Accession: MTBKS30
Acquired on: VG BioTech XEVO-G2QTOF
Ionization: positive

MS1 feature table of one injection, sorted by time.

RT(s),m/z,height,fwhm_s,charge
731,284.334,2.0e2,6,-
731,242.280,1.9e2,8,-
731,504.310,1.3e2,6,-
732,202.176,2.7e2,8,-
733,351.197,2.1e2,5,-
733,429.241,2.0e2,11,-
733,391.280,2.0e2,7,-
733,399.193,1.9e2,6,-
733,227.185,1.6e2,4,-
733,200.127,2.6e2,6,-
733,207.159,2.3e2,7,-
733,212.127,1.9e2,6,-
733,397.164,1.5e2,4,-
733,350.182,1.4e2,8,-
733,149.022,1.3e2,8,-
734,335.205,3.9e2,6,-
734,275.124,2.3e2,6,-
734,212.168,1.5e2,6,-
735,240.158,6.4e2,19,-
735,187.126,2.1e2,16,-
735,815.498,1.7e2,8,-
735,142.095,1.5e2,20,-
735,191.956,1.4e2,5,-
737,354.412,3.9e2,19,-
737,236.961,3.5e2,8,-
737,363.163,2.1e2,9,-
737,182.195,2.0e2,12,-
737,645.263,1.3e2,7,-
738,526.224,2.8e2,8,-
738,201.165,1.9e2,5,-
739,429.373,3.2e2,4,1
739,227.180,1.6e2,14,-
740,525.222,7.8e2,19,-
740,607.288,3.8e2,4,-
740,335.194,3.7e2,17,-
740,171.144,2.5e2,8,-
740,363.152,2.5e2,5,-
740,182.187,2.0e2,7,-
740,135.080,1.7e2,5,-
740,103.128,1.3e2,10,-
740,124.087,3.8e2,16,-
740,198.148,3.6e2,15,-
741,525.231,6.0e2,7,-
741,338.346,1.6e2,9,-
742,289.142,6.4e2,26,-
742,242.287,2.1e2,8,-
742,200.130,1.9e2,5,-
742,112.017,1.6e2,6,-
742,254.155,3.2e2,6,-
742,184.130,1.9e2,7,-
742,212.131,1.9e2,19,-
742,189.963,1.6e2,8,-
742,611.352,1.4e2,7,-
744,231.100,2.4e2,4,-
744,121.065,2.2e2,5,-
744,275.124,2.1e2,13,-
744,212.164,1.7e2,8,-
744,111.020,1.3e2,33,-
745,143.125,4.2e2,18,-
745,366.374,3.6e2,4,-
745,354.403,3.5e2,12,-
745,233.081,2.6e2,9,-
745,136.022,1.8e2,29,-
745,102.074,1.6e2,27,-
746,335.201,3.9e2,10,-
746,365.171,2.9e2,7,-
746,526.237,2.0e2,6,-
746,607.299,1.7e2,7,-
746,277.106,1.6e2,7,-
746,273.161,1.5e2,8,-
746,897.582,1.4e2,3,-
746,122.925,1.4e2,9,-
746,251.189,2.5e2,7,-
746,170.094,2.4e2,11,-
746,129.065,1.9e2,9,-
746,189.958,1.7e2,8,-
746,705.135,1.3e2,17,-
747,146.982,4.3e2,8,-
747,351.190,2.5e2,15,-
747,536.179,2.2e2,10,-
747,365.176,2.1e2,8,-
747,353.203,2.0e2,3,-
747,202.183,1.9e2,6,-
747,275.989,1.6e2,5,-
747,192.962,1.3e2,4,-
748,538.154,1.3e2,4,-
748,536.160,4.8e2,6,-
748,347.179,2.7e2,3,-
748,560.089,2.1e2,5,-
748,409.172,1.7e2,3,-
748,207.162,1.5e2,5,-
749,558.084,2.4e2,7,-
749,135.076,1.5e2,9,-
749,321.137,1.4e2,6,-
750,558.102,5.7e2,7,-
750,536.168,3.3e2,9,-
750,124.084,3.1e2,3,-
750,242.281,2.0e2,8,-
750,187.127,1.8e2,3,-
750,379.145,1.4e2,7,-
